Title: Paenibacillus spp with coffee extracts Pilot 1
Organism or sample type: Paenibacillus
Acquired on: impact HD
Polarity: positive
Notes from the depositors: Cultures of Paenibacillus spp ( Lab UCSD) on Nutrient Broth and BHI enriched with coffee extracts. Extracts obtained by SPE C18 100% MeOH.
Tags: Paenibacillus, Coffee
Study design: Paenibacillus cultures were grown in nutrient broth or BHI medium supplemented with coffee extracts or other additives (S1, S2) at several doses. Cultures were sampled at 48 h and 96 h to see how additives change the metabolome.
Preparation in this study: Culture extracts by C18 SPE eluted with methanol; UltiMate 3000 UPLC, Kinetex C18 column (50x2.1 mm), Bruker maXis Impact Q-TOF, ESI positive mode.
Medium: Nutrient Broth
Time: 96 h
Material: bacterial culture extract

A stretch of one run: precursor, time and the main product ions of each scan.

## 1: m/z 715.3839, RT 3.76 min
<peaks>
  70.024 [11]
  120.048 [18]
  129.071 [17]
  155.055 [12]
  186.067 [70]
  211.085 [14]
  215.097 [30]
  229.135 [100]
  230.138 [11]
  312.159 [27]
  340.155 [11]
  358.163 [15]
  487.229 [21]
  715.382 [20]
</peaks>

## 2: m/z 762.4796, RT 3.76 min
<peaks>
  70.022 [11]
  86.057 [5]
  183.124 [47]
  184.127 [5]
  211.123 [12]
  229.135 [100]
  230.137 [16]
  324.180 [8]
  393.242 [7]
  421.238 [31]
  422.242 [10]
  439.284 [15]
  506.330 [11]
  534.327 [8]
</peaks>

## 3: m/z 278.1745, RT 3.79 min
<peaks>
  91.016 [40]
  105.034 [50]
  117.036 [59]
  155.058 [40]
  178.052 [28]
  179.060 [42]
  191.062 [100]
  192.067 [25]
  203.064 [34]
  204.070 [33]
  205.078 [56]
  218.088 [69]
  233.113 [80]
  278.174 [34]
</peaks>

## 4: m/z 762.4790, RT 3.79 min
<peaks>
  70.025 [14]
  86.058 [12]
  129.070 [15]
  136.044 [9]
  183.125 [74]
  184.127 [9]
  211.123 [24]
  229.135 [100]
  230.137 [18]
  324.178 [11]
  421.236 [30]
  422.243 [15]
  439.284 [10]
  506.326 [12]
</peaks>

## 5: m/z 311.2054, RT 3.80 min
<peaks>
  70.023 [3]
  84.041 [3]
  98.939 [4]
  110.036 [6]
  120.048 [4]
  129.069 [3]
  140.019 [5]
  167.034 [38]
  168.036 [4]
  185.047 [100]
  186.050 [13]
  195.031 [6]
  213.044 [18]
  266.109 [3]
</peaks>

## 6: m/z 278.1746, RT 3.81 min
<peaks>
  91.016 [48]
  105.034 [54]
  117.036 [63]
  155.057 [37]
  178.053 [34]
  179.060 [35]
  191.062 [100]
  192.068 [26]
  203.064 [37]
  204.071 [35]
  205.079 [51]
  218.088 [64]
  233.113 [59]
  278.175 [25]
</peaks>

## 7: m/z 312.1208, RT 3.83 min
<peaks>
  84.042 [9]
  98.939 [6]
  110.037 [13]
  120.047 [11]
  130.034 [11]
  136.046 [7]
  140.018 [7]
  167.034 [32]
  185.047 [100]
  186.049 [14]
  195.033 [11]
  196.034 [6]
  213.043 [23]
  266.111 [6]
</peaks>

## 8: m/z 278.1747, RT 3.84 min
<peaks>
  91.016 [45]
  105.034 [52]
  117.036 [64]
  129.038 [26]
  155.057 [33]
  178.053 [32]
  179.060 [31]
  191.062 [100]
  192.068 [25]
  203.063 [37]
  204.070 [33]
  205.079 [48]
  218.088 [63]
  233.113 [56]
</peaks>

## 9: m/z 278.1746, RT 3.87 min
<peaks>
  91.016 [49]
  105.034 [53]
  117.036 [63]
  129.038 [22]
  155.057 [37]
  178.052 [31]
  179.060 [37]
  191.062 [100]
  192.068 [23]
  203.063 [37]
  204.070 [33]
  205.078 [46]
  218.088 [61]
  233.113 [56]
</peaks>

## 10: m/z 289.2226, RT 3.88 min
<peaks>
  81.030 [68]
  93.033 [33]
  95.048 [72]
  105.034 [38]
  107.050 [38]
  109.066 [56]
  119.052 [64]
  120.049 [36]
  121.068 [40]
  133.070 [100]
  135.087 [48]
  147.088 [66]
  161.106 [59]
  217.173 [48]
</peaks>

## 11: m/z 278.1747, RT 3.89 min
<peaks>
  91.016 [53]
  105.035 [50]
  117.036 [66]
  129.038 [27]
  155.058 [35]
  178.052 [40]
  179.060 [36]
  191.062 [100]
  192.067 [27]
  203.063 [40]
  204.070 [36]
  205.079 [55]
  218.088 [69]
  233.113 [62]
</peaks>

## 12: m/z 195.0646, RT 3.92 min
<peaks>
  70.023 [2]
  83.021 [7]
  98.022 [3]
  109.005 [5]
  110.037 [24]
  111.021 [1]
  123.010 [14]
  132.927 [1]
  138.036 [100]
  139.039 [3]
  150.940 [1]
  154.046 [4]
  169.106 [1]
  195.064 [28]
</peaks>

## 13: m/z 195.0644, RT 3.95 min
<peaks>
  69.002 [2]
  70.023 [3]
  83.021 [8]
  98.022 [3]
  109.005 [5]
  110.037 [28]
  123.010 [16]
  124.080 [2]
  132.928 [2]
  138.036 [100]
  139.039 [5]
  150.940 [2]
  154.045 [5]
  195.064 [26]
</peaks>

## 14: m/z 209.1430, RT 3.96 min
<peaks>
  69.002 [2]
  81.005 [2]
  82.013 [13]
  83.020 [2]
  109.042 [2]
  125.075 [100]
  126.078 [6]
  138.097 [2]
  149.079 [2]
  154.045 [2]
  167.092 [13]
  179.092 [2]
  191.130 [2]
  209.143 [18]
</peaks>

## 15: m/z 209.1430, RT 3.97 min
<peaks>
  69.001 [3]
  70.022 [2]
  81.004 [2]
  82.013 [15]
  83.020 [2]
  98.024 [2]
  125.075 [100]
  126.078 [5]
  149.078 [2]
  154.044 [2]
  167.092 [11]
  179.095 [2]
  191.130 [3]
  209.143 [15]
</peaks>

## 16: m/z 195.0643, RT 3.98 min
<peaks>
  69.002 [1]
  83.021 [8]
  97.002 [1]
  98.024 [3]
  109.004 [4]
  110.037 [30]
  111.022 [2]
  123.010 [16]
  132.928 [2]
  138.036 [100]
  139.039 [4]
  150.939 [2]
  154.045 [4]
  195.064 [27]
</peaks>

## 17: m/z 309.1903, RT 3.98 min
<peaks>
  70.023 [7]
  84.005 [6]
  84.041 [10]
  91.017 [9]
  98.938 [7]
  110.037 [28]
  120.049 [11]
  129.069 [11]
  152.115 [5]
  156.051 [5]
  211.097 [5]
  254.144 [5]
  307.176 [18]
  309.189 [100]
</peaks>

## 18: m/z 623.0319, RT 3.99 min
<peaks>
  289.929 [8]
  331.942 [14]
  351.950 [9]
  393.962 [23]
  413.968 [15]
  415.965 [14]
  455.982 [22]
  457.977 [7]
  475.989 [24]
  477.984 [40]
  540.003 [100]
  541.005 [10]
  558.015 [34]
  623.031 [80]
</peaks>

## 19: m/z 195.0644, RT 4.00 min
<peaks>
  69.001 [3]
  70.022 [2]
  72.039 [1]
  83.021 [10]
  98.023 [4]
  109.005 [6]
  110.036 [29]
  123.010 [17]
  124.081 [1]
  132.927 [1]
  138.036 [100]
  139.038 [4]
  154.046 [4]
  195.064 [27]
</peaks>

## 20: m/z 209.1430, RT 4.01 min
<peaks>
  69.003 [2]
  70.022 [3]
  81.005 [3]
  82.013 [13]
  83.020 [2]
  98.022 [3]
  114.058 [2]
  125.075 [100]
  126.079 [4]
  138.098 [3]
  149.077 [2]
  154.046 [4]
  167.092 [13]
  209.143 [20]
</peaks>

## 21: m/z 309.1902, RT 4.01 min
<peaks>
  70.023 [6]
  84.042 [8]
  98.938 [8]
  103.021 [3]
  110.037 [12]
  120.046 [4]
  120.995 [4]
  121.067 [4]
  129.070 [8]
  155.054 [4]
  156.048 [5]
  231.110 [4]
  307.175 [100]
  309.191 [28]
</peaks>

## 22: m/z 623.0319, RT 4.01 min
<peaks>
  289.929 [7]
  331.942 [13]
  351.949 [11]
  393.963 [25]
  413.970 [16]
  415.965 [14]
  455.982 [21]
  457.978 [7]
  475.988 [24]
  477.985 [40]
  540.003 [100]
  541.006 [9]
  558.014 [34]
  623.031 [82]
</peaks>

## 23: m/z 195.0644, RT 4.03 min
<peaks>
  69.002 [2]
  70.023 [3]
  81.004 [2]
  83.021 [6]
  98.023 [2]
  109.006 [3]
  110.037 [27]
  111.020 [2]
  123.010 [12]
  124.080 [1]
  138.036 [100]
  139.039 [4]
  154.045 [5]
  195.064 [24]
</peaks>

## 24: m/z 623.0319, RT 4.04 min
<peaks>
  289.929 [7]
  331.942 [11]
  341.152 [9]
  351.950 [8]
  393.962 [24]
  413.969 [15]
  415.964 [14]
  455.982 [19]
  475.990 [21]
  477.984 [39]
  540.003 [100]
  541.006 [9]
  558.014 [33]
  623.031 [83]
</peaks>

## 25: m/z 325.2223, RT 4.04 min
<peaks>
  110.036 [3]
  120.048 [3]
  140.020 [3]
  167.033 [28]
  168.037 [2]
  185.047 [100]
  186.049 [11]
  195.032 [10]
  196.037 [2]
  213.045 [23]
  214.049 [3]
  280.128 [4]
  323.140 [5]
  325.220 [4]
</peaks>

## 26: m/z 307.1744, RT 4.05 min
<peaks>
  70.023 [9]
  84.040 [8]
  98.939 [12]
  110.037 [13]
  112.053 [5]
  120.049 [9]
  129.072 [6]
  130.028 [5]
  136.042 [7]
  155.058 [8]
  212.081 [5]
  231.103 [7]
  249.116 [6]
  307.174 [100]
</peaks>

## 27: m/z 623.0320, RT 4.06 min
<peaks>
  289.929 [6]
  331.942 [12]
  351.948 [9]
  393.962 [23]
  413.969 [15]
  415.965 [15]
  455.981 [22]
  457.977 [6]
  475.989 [24]
  477.986 [38]
  540.004 [100]
  541.007 [9]
  558.014 [31]
  623.031 [79]
</peaks>

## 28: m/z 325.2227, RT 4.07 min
<peaks>
  110.036 [4]
  120.047 [3]
  129.069 [4]
  140.018 [4]
  167.034 [24]
  185.047 [100]
  186.051 [10]
  195.033 [11]
  213.046 [19]
  214.047 [4]
  280.128 [4]
  323.142 [6]
  323.206 [3]
  325.220 [3]
</peaks>

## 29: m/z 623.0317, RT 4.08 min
<peaks>
  289.929 [8]
  331.942 [14]
  351.950 [11]
  393.962 [26]
  413.969 [16]
  415.965 [14]
  455.982 [21]
  457.978 [7]
  475.989 [25]
  477.985 [38]
  540.004 [100]
  541.008 [9]
  558.014 [32]
  623.032 [75]
</peaks>

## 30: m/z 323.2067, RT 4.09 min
<peaks>
  84.041 [11]
  95.023 [3]
  98.939 [4]
  110.036 [19]
  120.047 [7]
  129.070 [6]
  130.033 [5]
  167.036 [6]
  185.046 [10]
  194.056 [3]
  213.043 [5]
  231.103 [4]
  305.177 [3]
  323.206 [100]
</peaks>

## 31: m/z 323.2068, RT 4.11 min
<peaks>
  70.021 [3]
  84.006 [4]
  84.040 [9]
  93.007 [5]
  95.022 [3]
  98.938 [4]
  110.038 [12]
  120.047 [4]
  129.071 [6]
  130.033 [8]
  175.094 [5]
  185.049 [5]
  321.161 [5]
  323.206 [100]
</peaks>

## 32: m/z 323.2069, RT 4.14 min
<peaks>
  84.042 [15]
  86.059 [7]
  110.036 [18]
  112.052 [5]
  116.952 [6]
  120.048 [9]
  129.070 [12]
  130.033 [10]
  193.072 [4]
  194.060 [8]
  231.108 [5]
  237.081 [7]
  278.170 [5]
  323.207 [100]
</peaks>

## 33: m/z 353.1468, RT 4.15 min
<peaks>
  70.022 [10]
  84.042 [8]
  98.938 [6]
  110.036 [11]
  120.048 [14]
  129.072 [12]
  134.965 [10]
  136.042 [5]
  143.054 [5]
  207.100 [6]
  267.103 [6]
  278.199 [12]
  351.205 [6]
  353.146 [100]
</peaks>

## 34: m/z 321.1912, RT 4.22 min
<peaks>
  70.022 [6]
  110.037 [11]
  115.053 [4]
  120.048 [9]
  123.048 [3]
  129.070 [8]
  130.031 [7]
  140.977 [4]
  147.059 [4]
  148.996 [3]
  151.056 [4]
  156.050 [4]
  231.100 [6]
  321.191 [100]
</peaks>

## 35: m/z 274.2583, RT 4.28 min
<peaks>
  88.036 [8]
  91.016 [10]
  102.058 [6]
  106.052 [8]
  110.037 [12]
  117.036 [6]
  155.057 [5]
  178.051 [8]
  179.063 [5]
  191.063 [16]
  205.082 [7]
  218.088 [11]
  256.247 [16]
  274.258 [100]
</peaks>

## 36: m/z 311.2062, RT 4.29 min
<peaks>
  84.043 [5]
  108.993 [6]
  111.009 [9]
  116.953 [5]
  120.048 [5]
  125.028 [6]
  153.026 [16]
  155.054 [8]
  163.010 [5]
  181.026 [6]
  191.084 [20]
  209.096 [100]
  210.099 [9]
  237.092 [15]
</peaks>

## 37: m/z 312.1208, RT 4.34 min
<peaks>
  98.939 [9]
  110.037 [9]
  129.071 [9]
  147.091 [10]
  161.103 [7]
  167.034 [56]
  168.039 [10]
  185.047 [100]
  186.050 [13]
  209.096 [19]
  213.041 [17]
  248.100 [17]
  266.112 [46]
  267.115 [8]
</peaks>

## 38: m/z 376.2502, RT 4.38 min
<peaks>
  125.039 [4]
  126.023 [4]
  208.122 [7]
  209.107 [27]
  210.108 [4]
  218.108 [12]
  219.093 [5]
  275.160 [17]
  292.187 [36]
  293.173 [19]
  294.175 [4]
  302.172 [42]
  303.176 [8]
  376.250 [100]
</peaks>

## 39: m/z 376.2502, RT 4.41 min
<peaks>
  125.039 [5]
  126.023 [5]
  208.123 [7]
  209.107 [28]
  210.108 [4]
  218.108 [14]
  219.093 [4]
  275.160 [15]
  276.163 [4]
  292.187 [35]
  293.174 [20]
  302.173 [39]
  303.176 [9]
  376.250 [100]
</peaks>

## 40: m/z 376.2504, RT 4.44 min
<peaks>
  125.038 [6]
  126.023 [5]
  208.124 [7]
  209.107 [37]
  218.108 [13]
  275.161 [17]
  276.164 [6]
  292.188 [41]
  293.173 [20]
  294.176 [5]
  302.172 [43]
  303.176 [10]
  358.238 [4]
  376.250 [100]
</peaks>

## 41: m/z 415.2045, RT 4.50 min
<peaks>
  70.024 [1]
  91.016 [6]
  103.019 [1]
  104.024 [1]
  107.050 [11]
  110.037 [1]
  117.036 [2]
  119.052 [100]
  120.055 [13]
  133.032 [3]
  135.049 [13]
  136.052 [2]
  216.930 [1]
</peaks>

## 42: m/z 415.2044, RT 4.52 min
<peaks>
  86.057 [2]
  91.016 [5]
  104.026 [1]
  104.958 [2]
  107.051 [14]
  110.037 [2]
  117.036 [3]
  119.052 [100]
  120.055 [14]
  129.026 [2]
  133.034 [3]
  135.049 [12]
  155.055 [2]
  315.171 [2]
</peaks>

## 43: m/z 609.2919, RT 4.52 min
<peaks>
  107.049 [3]
  119.053 [53]
  120.055 [10]
  129.022 [3]
  135.050 [25]
  136.052 [5]
  138.035 [7]
  195.064 [100]
  196.067 [10]
  281.120 [2]
  351.173 [3]
  369.186 [4]
  437.187 [9]
  438.195 [4]
</peaks>

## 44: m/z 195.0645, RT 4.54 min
<peaks>
  69.003 [2]
  70.023 [3]
  83.021 [9]
  95.012 [2]
  98.024 [3]
  109.005 [5]
  110.037 [25]
  120.996 [4]
  123.010 [17]
  124.079 [2]
  138.036 [100]
  139.039 [3]
  154.045 [4]
  195.064 [23]
</peaks>

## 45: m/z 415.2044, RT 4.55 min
<peaks>
  84.043 [2]
  91.016 [5]
  104.957 [2]
  105.033 [2]
  107.050 [8]
  119.052 [100]
  120.056 [14]
  129.070 [2]
  133.034 [3]
  135.049 [15]
  155.054 [7]
  279.148 [2]
  297.158 [7]
  315.171 [7]
</peaks>

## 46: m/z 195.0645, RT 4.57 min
<peaks>
  69.003 [1]
  70.022 [2]
  83.021 [6]
  95.012 [3]
  98.023 [3]
  109.004 [5]
  110.036 [34]
  111.020 [3]
  120.995 [2]
  123.010 [21]
  138.036 [100]
  139.040 [5]
  154.044 [4]
  195.064 [25]
</peaks>

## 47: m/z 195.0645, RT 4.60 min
<peaks>
  69.002 [3]
  83.021 [7]
  95.011 [2]
  98.023 [2]
  109.004 [4]
  110.037 [31]
  123.010 [18]
  124.079 [2]
  132.925 [1]
  138.036 [100]
  139.038 [4]
  154.045 [4]
  169.109 [2]
  195.064 [21]
</peaks>

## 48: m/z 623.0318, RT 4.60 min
<peaks>
  289.928 [7]
  331.941 [12]
  351.950 [9]
  393.963 [22]
  413.969 [15]
  415.966 [13]
  455.982 [19]
  457.977 [6]
  475.989 [24]
  477.985 [38]
  540.004 [100]
  541.005 [10]
  558.015 [34]
  623.032 [77]
</peaks>

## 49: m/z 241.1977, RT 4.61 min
<peaks>
  79.014 [6]
  83.048 [4]
  93.031 [6]
  97.029 [4]
  98.939 [100]
  107.051 [6]
  109.065 [4]
  110.036 [4]
  116.953 [40]
  130.032 [5]
  134.965 [13]
  152.979 [5]
  154.044 [5]
  163.121 [4]
</peaks>

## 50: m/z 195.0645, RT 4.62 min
<peaks>
  69.002 [3]
  70.023 [3]
  83.021 [8]
  98.023 [3]
  109.004 [4]
  110.037 [27]
  111.021 [2]
  123.010 [17]
  124.080 [2]
  132.927 [2]
  138.036 [100]
  139.039 [4]
  154.045 [3]
  195.065 [25]
</peaks>

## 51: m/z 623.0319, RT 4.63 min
<peaks>
  289.928 [7]
  331.942 [13]
  351.948 [10]
  393.963 [22]
  413.969 [14]
  415.965 [13]
  455.982 [20]
  457.979 [7]
  475.988 [24]
  477.984 [38]
  540.003 [100]
  541.006 [8]
  558.014 [31]
  623.031 [79]
</peaks>

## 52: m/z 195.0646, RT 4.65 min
<peaks>
  69.002 [3]
  70.023 [2]
  83.020 [8]
  98.023 [3]
  107.025 [3]
  109.005 [5]
  110.037 [30]
  111.021 [2]
  123.010 [19]
  138.036 [100]
  139.039 [4]
  151.094 [2]
  154.046 [4]
  195.064 [24]
</peaks>

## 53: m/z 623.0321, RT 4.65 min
<peaks>
  289.929 [8]
  331.942 [13]
  351.950 [11]
  393.963 [25]
  413.970 [17]
  415.965 [13]
  455.982 [20]
  457.976 [6]
  475.989 [26]
  477.984 [40]
  540.003 [100]
  541.009 [11]
  558.015 [34]
  623.031 [74]
</peaks>

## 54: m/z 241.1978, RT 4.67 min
<peaks>
  81.028 [4]
  95.048 [6]
  98.938 [100]
  107.051 [3]
  110.036 [3]
  116.953 [25]
  120.046 [9]
  130.035 [5]
  134.966 [28]
  139.970 [3]
  152.979 [10]
  157.988 [3]
  172.087 [3]
  194.997 [3]
</peaks>

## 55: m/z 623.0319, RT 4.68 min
<peaks>
  289.929 [9]
  331.942 [16]
  351.950 [12]
  393.962 [27]
  413.969 [18]
  415.967 [14]
  455.981 [22]
  457.978 [7]
  475.988 [26]
  477.984 [39]
  540.003 [100]
  541.005 [9]
  558.014 [36]
  623.031 [73]
</peaks>

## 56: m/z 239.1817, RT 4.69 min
<peaks>
  81.029 [5]
  91.015 [4]
  93.030 [4]
  95.048 [8]
  98.939 [100]
  99.939 [4]
  116.952 [30]
  134.967 [15]
  137.100 [4]
  152.979 [3]
</peaks>

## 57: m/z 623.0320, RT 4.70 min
<peaks>
  289.928 [6]
  331.941 [13]
  351.949 [8]
  393.963 [25]
  413.970 [18]
  415.964 [16]
  455.982 [19]
  457.976 [6]
  475.989 [22]
  477.984 [39]
  540.003 [100]
  541.006 [10]
  558.015 [34]
  623.031 [75]
</peaks>

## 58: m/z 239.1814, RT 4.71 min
<peaks>
  71.912 [3]
  84.041 [3]
  95.050 [6]
  98.939 [100]
  109.065 [4]
  116.952 [38]
  121.068 [5]
  134.966 [18]
  141.040 [3]
  152.977 [14]
  194.994 [4]
</peaks>

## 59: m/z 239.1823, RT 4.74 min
<peaks>
  93.034 [6]
  95.050 [7]
  98.939 [100]
  116.953 [44]
  134.965 [28]
  135.085 [6]
  138.059 [4]
  152.979 [6]
</peaks>

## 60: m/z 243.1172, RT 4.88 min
<peaks>
  70.023 [3]
  98.939 [100]
  102.930 [4]
  110.036 [3]
  116.953 [42]
  120.047 [13]
  134.965 [16]
  152.980 [4]
  153.038 [4]
  154.046 [12]
  241.149 [3]
</peaks>

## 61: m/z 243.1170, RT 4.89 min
<peaks>
  71.909 [7]
  98.025 [5]
  98.939 [100]
  99.942 [3]
  100.970 [3]
  102.933 [4]
  116.953 [38]
  120.048 [11]
  124.056 [6]
  134.967 [5]
  148.055 [4]
  154.047 [8]
  199.101 [3]
  243.117 [6]
</peaks>

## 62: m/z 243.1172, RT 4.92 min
<peaks>
  86.057 [3]
  95.048 [3]
  98.022 [4]
  98.939 [100]
  116.952 [40]
  120.048 [10]
  124.054 [3]
  134.966 [12]
  152.980 [6]
  154.044 [6]
  157.985 [3]
  199.095 [3]
  243.118 [3]
</peaks>

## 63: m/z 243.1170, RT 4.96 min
<peaks>
  70.023 [6]
  98.938 [100]
  102.931 [5]
  104.956 [4]
  116.952 [40]
  120.048 [13]
  124.055 [4]
  134.967 [19]
  152.978 [6]
  154.048 [5]
</peaks>

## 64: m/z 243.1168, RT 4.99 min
<peaks>
  98.939 [100]
  116.953 [33]
  120.048 [16]
  124.054 [9]
  134.967 [13]
  152.977 [4]
</peaks>

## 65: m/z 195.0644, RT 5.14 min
<peaks>
  69.002 [2]
  70.024 [3]
  83.021 [5]
  98.022 [3]
  109.004 [5]
  110.036 [27]
  111.020 [2]
  123.010 [13]
  124.079 [2]
  138.036 [100]
  139.039 [5]
  150.939 [2]
  154.045 [4]
  195.064 [26]
</peaks>

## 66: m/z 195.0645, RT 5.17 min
<peaks>
  69.001 [1]
  70.023 [3]
  83.021 [7]
  98.023 [4]
  109.005 [7]
  110.036 [26]
  111.040 [1]
  123.010 [19]
  124.081 [1]
  138.036 [100]
  139.040 [5]
  153.037 [1]
  154.047 [3]
  195.064 [24]
</peaks>

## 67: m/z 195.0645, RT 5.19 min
<peaks>
  69.003 [2]
  70.024 [2]
  83.020 [7]
  98.024 [2]
  109.005 [5]
  110.036 [26]
  111.021 [2]
  123.010 [16]
  124.081 [3]
  132.925 [2]
  138.036 [100]
  139.040 [6]
  154.045 [4]
  195.064 [28]
</peaks>

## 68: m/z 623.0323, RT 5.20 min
<peaks>
  289.928 [9]
  331.943 [12]
  351.950 [8]
  393.963 [21]
  413.969 [18]
  415.965 [16]
  455.982 [21]
  457.979 [8]
  475.989 [24]
  477.986 [38]
  540.003 [100]
  541.006 [10]
  558.015 [33]
  623.032 [76]
</peaks>

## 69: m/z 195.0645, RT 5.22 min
<peaks>
  69.002 [3]
  70.023 [2]
  83.021 [8]
  98.023 [4]
  109.004 [5]
  110.036 [22]
  111.021 [2]
  123.010 [17]
  124.079 [2]
  138.036 [100]
  139.039 [4]
  153.036 [2]
  154.045 [5]
  195.064 [28]
</peaks>

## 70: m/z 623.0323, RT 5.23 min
<peaks>
  289.928 [8]
  331.942 [14]
  351.950 [9]
  393.962 [26]
  413.969 [15]
  415.966 [15]
  455.982 [21]
  457.976 [8]
  475.988 [23]
  477.985 [40]
  540.004 [100]
  541.005 [9]
  558.016 [36]
  623.032 [82]
</peaks>

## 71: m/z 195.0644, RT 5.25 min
<peaks>
  70.023 [2]
  83.020 [7]
  98.025 [2]
  109.005 [6]
  110.037 [33]
  111.021 [3]
  123.011 [17]
  124.079 [1]
  138.036 [100]
  139.039 [4]
  150.940 [1]
  154.047 [4]
  195.064 [25]
</peaks>

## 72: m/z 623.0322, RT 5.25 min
<peaks>
  289.930 [8]
  331.942 [14]
  351.950 [11]
  393.963 [26]
  413.969 [17]
  415.966 [15]
  455.982 [20]
  457.979 [8]
  475.988 [21]
  477.984 [40]
  540.003 [100]
  541.007 [9]
  558.015 [35]
  623.032 [77]
</peaks>

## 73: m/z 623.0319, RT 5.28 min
<peaks>
  289.929 [9]
  331.942 [16]
  351.950 [13]
  393.963 [27]
  413.970 [18]
  415.965 [18]
  455.983 [23]
  457.978 [6]
  475.989 [27]
  477.985 [40]
  540.004 [100]
  541.006 [9]
  558.015 [36]
  623.031 [72]
</peaks>

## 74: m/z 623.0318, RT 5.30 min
<peaks>
  289.928 [8]
  331.941 [12]
  351.949 [10]
  393.963 [25]
  413.969 [15]
  415.964 [15]
  455.981 [21]
  457.979 [7]
  475.990 [24]
  477.985 [36]
  540.003 [100]
  541.006 [10]
  558.015 [30]
  623.031 [70]
</peaks>

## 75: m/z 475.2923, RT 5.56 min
<peaks>
  104.957 [4]
  147.087 [3]
  172.954 [4]
  174.988 [4]
  186.969 [4]
  251.030 [100]
  252.032 [13]
  307.095 [83]
  308.098 [15]
  309.102 [4]
  363.162 [55]
  364.166 [17]
  419.228 [4]
  473.342 [9]
</peaks>

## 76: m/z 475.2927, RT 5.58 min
<peaks>
  104.956 [4]
  128.921 [3]
  174.985 [2]
  251.029 [100]
  252.032 [16]
  253.033 [3]
  268.981 [2]
  269.038 [3]
  307.096 [85]
  308.101 [13]
  363.161 [65]
  364.171 [12]
  420.235 [2]
  473.341 [6]
</peaks>

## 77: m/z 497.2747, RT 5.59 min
<peaks>
  104.957 [14]
  182.934 [4]
  186.970 [14]
  268.985 [6]
  441.206 [46]
  442.210 [6]
  497.275 [100]
</peaks>

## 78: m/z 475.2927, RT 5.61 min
<peaks>
  104.956 [4]
  147.088 [2]
  174.991 [2]
  251.029 [100]
  252.033 [19]
  269.042 [2]
  307.096 [90]
  308.100 [19]
  309.105 [3]
  325.107 [3]
  363.161 [64]
  364.164 [18]
  365.171 [4]
  419.228 [4]
</peaks>

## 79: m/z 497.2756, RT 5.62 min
<peaks>
  104.958 [8]
  186.972 [10]
  235.029 [2]
  268.981 [3]
  441.209 [42]
  442.215 [16]
  443.224 [3]
  497.274 [100]
</peaks>

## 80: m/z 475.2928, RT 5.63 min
<peaks>
  104.958 [2]
  147.087 [3]
  174.993 [2]
  251.029 [100]
  252.033 [13]
  269.044 [3]
  307.096 [71]
  308.099 [17]
  309.105 [2]
  325.107 [2]
  363.161 [58]
  364.164 [16]
  365.166 [2]
  419.221 [2]
</peaks>

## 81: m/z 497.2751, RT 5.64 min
<peaks>
  104.957 [9]
  172.953 [3]
  186.970 [6]
  268.981 [2]
  385.142 [4]
  441.210 [46]
  442.214 [8]
  497.275 [100]
</peaks>

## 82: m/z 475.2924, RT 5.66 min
<peaks>
  147.088 [2]
  172.954 [2]
  186.969 [2]
  251.029 [100]
  252.031 [15]
  269.042 [3]
  307.096 [67]
  308.100 [15]
  309.102 [2]
  325.104 [3]
  363.162 [47]
  364.164 [13]
  365.169 [2]
  419.225 [2]
</peaks>

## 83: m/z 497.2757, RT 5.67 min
<peaks>
  104.957 [13]
  182.928 [5]
  186.972 [15]
  195.064 [4]
  268.984 [6]
  385.139 [5]
  441.211 [45]
  442.213 [14]
  497.275 [100]
</peaks>

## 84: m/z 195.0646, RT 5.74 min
<peaks>
  69.002 [3]
  70.023 [2]
  83.021 [5]
  97.005 [1]
  98.025 [4]
  109.007 [6]
  110.037 [25]
  111.019 [3]
  123.010 [21]
  124.080 [2]
  138.036 [100]
  139.039 [4]
  154.045 [2]
  195.063 [25]
</peaks>

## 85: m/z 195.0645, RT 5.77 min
<peaks>
  69.003 [2]
  70.023 [3]
  81.005 [1]
  83.021 [7]
  98.022 [3]
  109.006 [4]
  110.037 [27]
  111.021 [1]
  111.040 [1]
  123.011 [13]
  138.036 [100]
  139.038 [4]
  154.047 [2]
  195.064 [32]
</peaks>

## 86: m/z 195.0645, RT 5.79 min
<peaks>
  69.003 [2]
  83.021 [8]
  98.023 [6]
  109.005 [8]
  110.036 [23]
  111.021 [2]
  123.010 [18]
  123.058 [1]
  124.079 [2]
  138.036 [100]
  139.039 [3]
  153.038 [2]
  154.045 [4]
  195.063 [24]
</peaks>

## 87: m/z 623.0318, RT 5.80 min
<peaks>
  289.928 [8]
  331.942 [14]
  351.949 [10]
  393.961 [26]
  413.970 [15]
  415.965 [15]
  455.981 [22]
  457.979 [6]
  475.988 [22]
  477.984 [40]
  540.004 [100]
  541.004 [8]
  558.014 [35]
  623.031 [79]
</peaks>

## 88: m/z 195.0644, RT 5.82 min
<peaks>
  69.002 [3]
  70.023 [4]
  83.021 [10]
  98.024 [3]
  109.005 [3]
  110.037 [27]
  111.019 [2]
  123.011 [17]
  124.081 [3]
  138.036 [100]
  139.038 [3]
  153.036 [2]
  154.044 [4]
  195.064 [24]
</peaks>

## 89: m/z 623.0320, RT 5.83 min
<peaks>
  289.928 [8]
  331.942 [12]
  351.949 [9]
  373.955 [7]
  393.962 [25]
  413.970 [16]
  415.965 [15]
  455.981 [27]
  475.987 [27]
  477.985 [43]
  540.004 [100]
  541.006 [12]
  558.014 [38]
  623.032 [86]
</peaks>

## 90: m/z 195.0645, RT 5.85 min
<peaks>
  70.023 [2]
  83.021 [8]
  98.024 [4]
  109.005 [5]
  110.037 [22]
  111.021 [4]
  123.010 [14]
  124.013 [1]
  136.021 [1]
  138.036 [100]
  139.037 [3]
  153.038 [2]
  154.044 [4]
  195.065 [21]
</peaks>

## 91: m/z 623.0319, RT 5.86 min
<peaks>
  289.928 [8]
  331.942 [13]
  351.950 [9]
  393.961 [25]
  413.970 [14]
  415.966 [16]
  455.981 [21]
  457.977 [7]
  475.988 [22]
  477.985 [41]
  540.004 [100]
  541.005 [9]
  558.015 [34]
  623.032 [73]
</peaks>
